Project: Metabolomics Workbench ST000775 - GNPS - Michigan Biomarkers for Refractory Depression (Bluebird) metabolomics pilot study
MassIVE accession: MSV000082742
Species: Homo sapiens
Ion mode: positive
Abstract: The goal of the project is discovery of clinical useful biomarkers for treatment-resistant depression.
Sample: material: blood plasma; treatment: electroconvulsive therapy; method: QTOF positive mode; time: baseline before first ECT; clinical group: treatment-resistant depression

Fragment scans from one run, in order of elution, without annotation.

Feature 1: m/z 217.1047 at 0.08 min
54.9838:5
59.0630:5
71.9501:8
97.9858:3
98.9710:100
111.0403:5
111.0535:3
115.9587:4
118.0790:10
129.0629:8
155.0630:10
156.9261:4
157.0118:29
158.0045:62
158.9854:4
175.9770:9

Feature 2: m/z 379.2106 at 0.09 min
149.0236:10
154.9328:10
172.9413:11
196.9455:16
212.8911:3
214.9545:100
232.9659:8
256.9633:27
257.0012:12
257.9783:5
258.9620:24
260.9611:3
272.9688:4
275.0095:8
276.9738:4
279.0977:3
280.0942:10
318.9559:3
318.9933:5
319.0103:4
334.9526:3
336.9981:3

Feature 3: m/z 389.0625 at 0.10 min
116.9681:28
134.9776:6
152.9886:1
195.0364:100
263.0237:1
286.9588:1
329.0132:2
371.0544:22
389.0643:9

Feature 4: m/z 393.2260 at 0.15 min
121.0316:9
149.0231:100
167.0327:12
168.8685:10
195.0338:13
214.9564:12
232.9865:26
270.9510:10
272.9408:27
279.1566:12
286.9756:15
288.9298:12
290.9604:10
292.9999:22
332.8731:19
332.9624:10
333.1367:16
374.9157:17
374.9391:12
376.2529:22
376.2717:28
393.2222:100

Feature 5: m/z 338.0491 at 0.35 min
71.0350:14
73.0314:3
88.0602:15
90.0569:3
105.0854:3
124.0340:2
141.0601:2
177.0346:96
179.0313:100
194.0609:2
196.0589:2
230.0361:4
232.0330:6
283.0355:4
285.0341:15

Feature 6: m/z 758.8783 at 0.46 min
136.9380:16
218.9433:31
234.9186:11
284.8044:14
300.9451:42
316.9207:74
332.8903:17
398.9219:14
398.9341:17
414.9041:34
464.7895:20
480.9287:82
496.8851:25
496.9093:26
562.7828:18
562.9240:29
578.8999:67
578.9337:11
594.8862:21
660.9103:52
676.8929:12
758.8749:100

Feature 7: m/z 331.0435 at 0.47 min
56.9678:6
109.9911:7
124.0057:5
128.0067:5
135.0191:4
136.9432:3
153.0340:5
163.0549:4
165.0344:3
166.9533:6
181.0648:10
181.0826:3
195.0477:6
207.0453:21
225.0547:27
232.9857:6
243.0644:7
251.0350:14
269.0443:29
270.9478:60
287.0550:47
331.0451:100

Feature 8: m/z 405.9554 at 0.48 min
105.0748:2
115.1216:2
164.0441:4
170.0144:3
182.0557:3
192.0806:4
198.0226:4
210.0869:14
214.0490:5
242.0157:5
245.0862:4
256.0284:2
284.0248:10
289.9411:4
302.0260:17
346.0212:100
361.9611:10
368.0181:4
388.1882:7
389.1844:8
389.2581:2
405.9564:93

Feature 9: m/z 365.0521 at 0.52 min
98.9758:2
245.0851:6
263.1009:2
267.0770:10
282.1591:1
283.0497:100
305.1085:23
323.1166:2
348.2287:5
365.0547:23

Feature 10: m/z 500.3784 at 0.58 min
57.0381:1
59.0508:7
115.0752:1
117.0909:9
125.1072:3
175.1330:12
233.1737:8
291.2161:6
338.0178:1
349.2672:2
411.3187:2
425.1569:1
425.3303:1
429.3192:1
429.3391:2
438.2010:1
447.3335:4
447.3476:2
465.3287:1
465.3549:2
483.3511:63
500.3764:100

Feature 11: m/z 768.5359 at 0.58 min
302.1849:1
375.0640:2
376.2585:100
393.2853:75
751.5114:15
768.5366:17

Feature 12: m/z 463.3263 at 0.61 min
88.0771:11
209.1292:1
292.2036:1
302.1848:3
376.2601:100
463.3265:92

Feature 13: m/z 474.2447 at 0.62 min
59.0630:64
60.0649:10
88.0775:40
105.0708:4
121.0654:3
279.2402:10
297.2209:3
297.2379:3
373.1719:4
376.2303:3
376.2574:5
376.2672:5
377.2479:4
387.1802:18
398.2530:4
403.2931:5
403.3189:8
414.2067:100
421.3314:7
432.2093:3
439.3182:3
457.3343:12

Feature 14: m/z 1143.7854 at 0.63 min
376.2598:56
393.2863:100
751.5103:29
768.5353:77
1143.7894:18

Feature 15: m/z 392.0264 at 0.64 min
85.0302:2
113.0545:5
161.1270:3
197.0139:4
208.0546:2
225.0652:26
226.0600:17
270.0449:8
287.0546:7
288.0515:12
331.0456:9
331.0628:7
332.0497:100
357.2775:15
375.2471:40
376.2592:53

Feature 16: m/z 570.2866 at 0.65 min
116.9681:12
134.9767:4
152.9906:1
195.0365:100
371.2258:1
376.1542:1
376.2556:2
412.1187:1
535.4065:2
570.2845:95

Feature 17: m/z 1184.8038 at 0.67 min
434.3126:100
809.5605:37
1184.8116:13

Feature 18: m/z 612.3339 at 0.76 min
73.0668:20
116.9703:15
145.1244:25
195.0375:38
217.1773:20
222.0714:10
225.1982:6
237.0839:100
289.2477:7
355.0671:10
357.0832:5
398.2621:8
418.1426:17
509.0806:12
539.0959:6
559.3668:13
565.1458:15
595.1490:46
595.1767:30
595.4606:62
595.4879:66
612.3283:85

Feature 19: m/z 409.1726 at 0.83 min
57.0735:1
59.0636:1
111.0913:1
149.0261:1
185.0721:2
186.0699:1
207.1109:1
224.1405:2
268.0079:1
308.1975:10
332.0549:1
346.2750:1
346.2869:1
349.0176:1
356.0717:1
356.2443:1
356.2700:3
363.2297:1
374.2426:10
374.2845:1
392.2549:31
409.1725:100

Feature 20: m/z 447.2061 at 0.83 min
59.0621:6
116.9701:2
165.0288:10
195.0350:13
241.0620:3
253.0865:6
297.1224:4
331.1383:3
353.1901:16
359.1250:2
364.9673:2
371.0555:5
387.1968:4
387.3200:3
391.1226:2
391.1416:4
401.3420:7
411.3244:5
429.3179:2
429.3408:6
430.2560:2
447.2075:100

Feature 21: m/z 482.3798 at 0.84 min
217.1871:5
223.1694:5
279.2348:6
283.1752:20
285.2169:5
287.2176:5
303.2259:4
305.2500:6
315.2325:7
317.2498:7
331.2614:4
345.2737:7
383.3279:7
387.3202:5
393.3068:6
401.3411:41
411.3235:43
419.3442:7
422.1282:5
429.3346:79
447.3428:100
465.3582:79

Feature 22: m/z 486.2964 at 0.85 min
55.0601:2
83.0837:1
100.1121:19
111.0888:2
292.2216:3
331.1268:8
387.1920:8
387.3272:3
390.0063:2
405.3375:2
415.3367:4
423.3447:5
433.3257:7
433.3569:6
442.3344:2
450.3789:3
451.3278:13
468.3745:3
469.1767:2
469.2344:4
469.3475:3
486.2962:100

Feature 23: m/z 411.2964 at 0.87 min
59.0624:12
114.1314:4
149.0171:6
149.0272:13
150.0294:3
217.0130:100
232.9832:10
263.2220:4
281.0477:7
293.0082:5
298.2289:2
312.1557:7
348.2990:2
358.2622:8
375.0103:3
375.2658:5
375.2877:10
376.2859:21
393.2841:8
393.3170:5
394.2328:37
394.2578:8

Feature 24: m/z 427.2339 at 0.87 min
59.0634:34
195.0435:2
232.9933:4
323.0326:2
344.9705:3
344.9868:1
392.3185:1
410.2253:2
410.2457:1
427.2339:100

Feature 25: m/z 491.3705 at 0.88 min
59.0621:4
100.1128:9
195.0277:6
195.0371:17
211.1468:3
281.0098:6
308.1999:18
317.2633:6
368.9851:15
374.2495:24
377.2574:2
386.9958:29
387.2695:9
392.2387:18
392.2549:51
393.0847:9
433.3315:9
437.3539:5
455.3551:7
473.3562:12
473.3892:16
491.3653:100

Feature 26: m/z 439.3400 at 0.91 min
59.0702:67
97.0705:14
107.0837:7
135.1161:12
147.0801:25
214.8562:41
214.9627:86
256.8835:44
256.9656:100
379.1785:40
385.3095:14
385.3275:27
403.3369:84
421.3276:14
421.3506:43
422.2870:43
422.3421:85

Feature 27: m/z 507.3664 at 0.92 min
100.1138:2
135.0368:1
195.0359:11
233.1511:4
287.0844:1
331.1298:17
339.0358:4
339.2415:10
377.0968:4
387.1962:5
395.0933:6
403.0338:3
433.1564:8
449.1530:5
451.1318:2
451.1611:18
451.1917:1
466.0036:2
471.2080:4
472.3514:7
490.1843:1
507.3688:100

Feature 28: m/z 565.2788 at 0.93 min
59.0623:11
116.9689:1
195.0366:5
371.0476:6
371.0614:4
371.2887:1
387.2123:1
393.0747:1
451.1711:3
505.2499:1
505.3095:1
505.3281:1
509.2136:19
563.4508:1
565.2764:100

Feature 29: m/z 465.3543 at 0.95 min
59.0631:40
116.9680:3
165.0310:8
195.0381:29
273.2193:3
279.2358:8
292.1957:8
315.2390:5
327.2717:5
354.2104:9
387.3221:6
404.9848:18
405.1602:12
405.2037:5
411.3239:9
411.3328:15
429.3375:62
430.3163:13
447.3510:100
448.1985:57
448.2271:19
465.3475:75

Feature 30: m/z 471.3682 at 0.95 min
59.0649:5
107.0890:14
116.9703:4
195.0376:9
233.0090:10
293.0117:17
390.3423:37
390.3652:7
411.0375:21
411.0591:14
411.1306:100
418.3520:56
454.3028:29
454.3575:43
471.3716:87

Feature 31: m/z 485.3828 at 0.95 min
137.1318:9
281.2513:15
291.2243:13
386.3477:10
390.3436:36
396.3349:12
403.3794:15
404.3619:15
404.3879:10
414.3477:52
423.1314:8
425.2562:8
427.1399:10
431.3548:8
432.3474:100
449.3644:15
450.3657:76
467.3709:19
468.3454:14
468.3657:11
468.3867:39
485.3888:15

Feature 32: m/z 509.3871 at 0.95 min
195.0357:17
195.0458:5
238.1100:15
278.2261:8
338.0283:9
341.2587:13
365.1197:5
389.2729:14
420.3389:10
428.3527:15
438.3481:56
448.9865:15
449.1406:26
449.1668:15
456.3567:10
474.3435:11
474.3703:53
492.1940:11
492.3521:16
492.3795:67
509.3935:100

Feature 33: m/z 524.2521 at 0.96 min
165.0316:2
175.0169:2
275.0653:1
321.0273:2
331.1306:13
339.0354:2
377.0891:7
387.1923:8
395.1023:22
433.1518:9
451.1626:100
507.2264:6
524.2510:10

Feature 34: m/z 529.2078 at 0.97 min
335.2311:1
409.0072:1
409.1720:18
425.0074:1
469.1592:4
469.3181:1
472.1321:1
473.1442:100
494.3851:3
512.4052:1
529.2070:31

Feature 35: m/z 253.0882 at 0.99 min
59.0628:42
88.9382:5
112.9387:1
114.9518:3
116.9683:73
119.0873:1
134.9792:6
135.1181:1
147.1204:2
152.9897:2
177.0239:2
192.9978:1
195.0364:100
203.1807:2
235.1453:1
253.0893:13

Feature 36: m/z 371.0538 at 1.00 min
59.0623:34
116.9655:3
116.9701:21
175.0164:64
195.0345:70
259.0708:21
268.2554:4
268.2645:21
268.9574:4
315.1370:100
353.0397:15
353.3142:20

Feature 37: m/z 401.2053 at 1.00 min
59.0623:34
89.0785:1
214.9584:6
239.1235:6
240.1297:6
256.9851:8
289.0520:2
296.9502:4
296.9624:3
300.1557:4
305.0079:1
323.2130:1
340.9716:12
341.0863:4
341.1867:3
401.2012:100

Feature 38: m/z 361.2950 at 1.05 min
55.0553:2
59.0679:3
73.0680:12
77.0427:3
98.9749:9
105.0340:28
106.0376:5
145.1301:9
163.0741:95
164.0790:100
201.0901:4
217.1989:4
227.1772:6
240.9877:100
241.9965:4
256.9047:5
258.9993:29
273.1315:6
278.9525:15
301.0390:25
344.1570:43
344.1740:11

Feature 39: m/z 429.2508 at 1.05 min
59.0627:36
116.9715:3
195.0336:10
268.2628:21
329.0033:4
369.0021:11
371.0555:26
371.1863:6
371.3169:8
371.3427:5
376.2912:3
383.3268:21
383.3724:5
420.7958:3
429.2509:100

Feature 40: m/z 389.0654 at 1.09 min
116.9675:29
134.9751:4
152.9897:2
195.0348:100
316.1437:2
371.0532:21
372.1982:2
372.2128:2
372.3223:1
389.0696:9

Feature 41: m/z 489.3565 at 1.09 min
57.0730:1
99.0788:3
134.1043:1
195.0352:8
237.0828:5
237.1002:2
271.1652:1
339.2354:5
347.1639:4
429.0209:7
429.1467:5
429.1674:4
429.2449:3
454.3248:1
454.3542:5
489.3571:100

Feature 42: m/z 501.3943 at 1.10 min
62.0623:1
180.1397:6
247.2043:4
314.9917:2
360.2567:35
380.9568:5
393.3022:11
396.9942:11
441.0871:17
448.1356:6
448.1574:27
483.2841:54
483.3894:30
501.3916:100

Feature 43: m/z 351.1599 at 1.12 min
146.8781:3
193.0623:69
193.0748:11
202.0818:5
221.0917:30
232.9751:6
233.0600:23
249.0587:8
249.0982:10
259.0632:4
259.0744:25
277.0800:100
291.2471:17

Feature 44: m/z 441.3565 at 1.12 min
59.0620:16
151.1471:8
195.0493:71
216.9496:30
261.0340:33
263.2441:44
273.2473:34
281.2522:45
339.2334:50
364.1805:26
369.3130:26
377.3304:72
377.3382:26
378.3326:13
387.3206:100
405.3446:82
423.3595:28
441.3540:85

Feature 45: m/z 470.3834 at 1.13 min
105.1090:6
184.0702:22
185.0752:15
186.0782:11
263.2299:9
273.2368:5
276.2809:10
291.2584:12
291.2768:9
305.2486:5
371.3214:10
389.3412:100
399.3181:21
407.3626:10
416.3632:7
417.3347:66
434.3720:8
435.3210:5
435.3458:47
453.3520:53
453.4146:5
470.3840:9

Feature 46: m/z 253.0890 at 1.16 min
59.0627:46
88.9373:3
92.9329:1
114.9531:2
116.9680:72
134.9793:6
152.9897:3
177.0255:1
195.0360:100
253.0892:11

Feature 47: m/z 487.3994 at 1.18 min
196.0467:17
281.2365:21
281.2566:35
293.1128:7
299.2589:69
398.3424:33
406.3627:46
416.3527:100
416.3712:58
427.0163:39
434.3478:43
434.3850:78
452.3596:27
470.3799:18
470.3975:18
470.4312:18

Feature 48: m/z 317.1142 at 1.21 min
67.0562:3
84.0987:2
97.1033:1
98.9734:5
98.9847:2
196.9115:2
196.9173:16
196.9343:5
219.7934:2
246.2138:5
246.2404:2
256.9641:38
264.2337:13
274.9651:7
282.2516:25
300.2598:9
300.2796:4
317.1169:100

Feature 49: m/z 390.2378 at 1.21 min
57.0722:6
111.0969:1
116.9655:3
117.9690:4
133.0969:1
134.9794:2
195.0346:13
196.0397:14
222.1149:2
222.1441:1
306.1802:35
306.2133:1
330.0144:1
345.9914:1
349.0493:1
355.2186:2
355.2812:2
372.0308:1
372.0558:7
390.2382:100

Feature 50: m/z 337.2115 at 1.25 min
59.0631:100
98.9722:2
117.0693:3
130.8947:1
148.9034:3
174.9097:2
174.9237:3
201.0352:6
201.0472:1
216.9434:5
216.9621:4
245.0945:5
256.9690:10
263.1417:5
273.1248:3
277.0272:15
279.0923:24
279.2392:3
319.1765:4

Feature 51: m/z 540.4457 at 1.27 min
133.0851:19
184.0695:11
291.2592:9
293.2460:7
327.2043:58
441.3656:25
469.3458:14
469.3716:18
477.3815:11
479.1812:26
479.2906:9
481.2330:26
482.3210:58
487.3747:92
505.3898:28
505.4082:45
522.4205:18
522.4565:6
523.1955:6
523.3811:39
523.4247:24
540.4457:100

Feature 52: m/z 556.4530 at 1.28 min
133.0857:8
279.2281:10
317.2744:12
317.7094:5
347.2954:5
371.2221:5
371.2870:13
389.3190:10
405.3720:8
407.3165:5
439.3809:6
467.3802:15
485.3901:14
485.4170:10
498.2777:6
503.4051:48
521.3748:5
521.4156:100
521.4382:25
538.4304:5
539.4146:45
539.4469:7

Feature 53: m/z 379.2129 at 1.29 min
73.0616:6
100.1125:30
101.0690:5
101.1123:14
145.1213:13
145.1304:6
149.0246:32
154.9316:9
172.9379:7
214.9537:100
217.0080:3
232.9591:8
256.9613:25
256.9776:9
257.0053:11
258.9344:20
258.9591:26
275.0075:12
280.0899:47
319.1792:10
361.1249:7
362.2885:3

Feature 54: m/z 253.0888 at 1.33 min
59.0627:39
88.9377:3
114.9531:3
116.9687:67
134.9794:6
152.9890:2
195.0358:100
236.1691:1
253.0911:13

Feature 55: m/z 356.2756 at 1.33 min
57.0711:7
89.0674:11
100.1115:3
121.0671:35
133.0860:13
137.0973:2
149.1302:13
165.0917:39
225.1433:6
227.1277:100
227.1522:4
236.9769:9
253.1673:20
256.9686:2
321.2843:5
321.3020:5
339.2533:18
339.2889:16
339.2969:13
356.2717:87

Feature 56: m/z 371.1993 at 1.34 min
57.0713:2
59.0629:9
83.0511:2
88.9369:1
95.0656:1
101.0598:2
116.9672:16
134.9798:3
147.0734:1
147.1169:4
159.0204:22
195.0350:31
211.0546:2
215.0857:15
268.2690:3
268.9531:4
293.0022:2
310.9968:5
328.9886:1
329.0060:4
354.3395:1
371.1994:100

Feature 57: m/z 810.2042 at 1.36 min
557.1675:2
616.1747:100
793.5353:1
807.6177:1
810.2075:82

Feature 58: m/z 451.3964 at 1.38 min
55.0564:9
56.0618:2
59.0624:2
73.0665:65
74.0696:12
145.1225:60
146.1265:32
217.1814:15
218.1835:14
289.2349:10
290.2398:14
361.2917:3
362.3009:5
390.9770:3
405.3636:2
433.3635:3
434.3553:100

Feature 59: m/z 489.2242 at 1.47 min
59.0628:29
195.0356:11
209.1143:2
237.0829:7
295.1414:4
295.2134:3
321.2409:3
341.2540:3
368.9868:3
400.3609:3
417.3782:3
418.3798:8
429.0242:5
429.1671:4
431.1063:2
431.1768:2
436.3849:4
471.3272:3
472.3290:3
472.3966:6
487.6743:4
489.2286:100

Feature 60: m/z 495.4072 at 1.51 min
116.9690:7
184.0725:45
185.0728:7
195.0367:39
217.0172:100
267.1646:50
285.1739:16
301.0817:28
317.1876:9
374.9363:16
374.9955:10
431.4164:8
435.1284:8
441.3698:16
441.3916:13
442.3858:6
453.1396:6
454.1623:67
459.3759:18
460.3468:16
477.3921:29
495.4119:57

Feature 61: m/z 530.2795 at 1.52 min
100.1150:8
103.0411:5
104.1082:6
133.0979:6
203.1820:7
225.1854:8
269.2256:10
281.2505:16
299.2624:6
317.2739:8
330.2772:7
336.2157:7
389.2693:100
410.1666:5
459.3780:13
471.2471:40
477.3904:5
477.4048:6
495.4040:14
513.3843:5
513.4276:9
518.3212:6

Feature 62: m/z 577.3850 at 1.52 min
59.0630:5
195.0372:2
267.1594:1
323.1855:1
349.1731:2
353.1956:1
456.1973:5
457.2607:1
460.2613:1
478.2882:2
497.4168:1
497.4453:1
516.1530:1
517.2340:6
517.2866:1
517.3524:12
519.3256:1
535.3525:1
559.3647:4
559.4742:2
575.5352:1
577.3873:100

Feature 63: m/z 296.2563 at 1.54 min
87.0482:5
88.0741:4
100.1211:5
116.9676:24
117.9681:13
131.0890:6
149.0219:84
166.0037:3
166.0182:6
184.0172:9
194.9192:7
194.9832:5
195.0381:49
196.0457:15
205.0846:6
205.0977:6
238.0925:20
243.2112:4
261.2312:8
279.1609:7
279.1803:4
296.2579:100
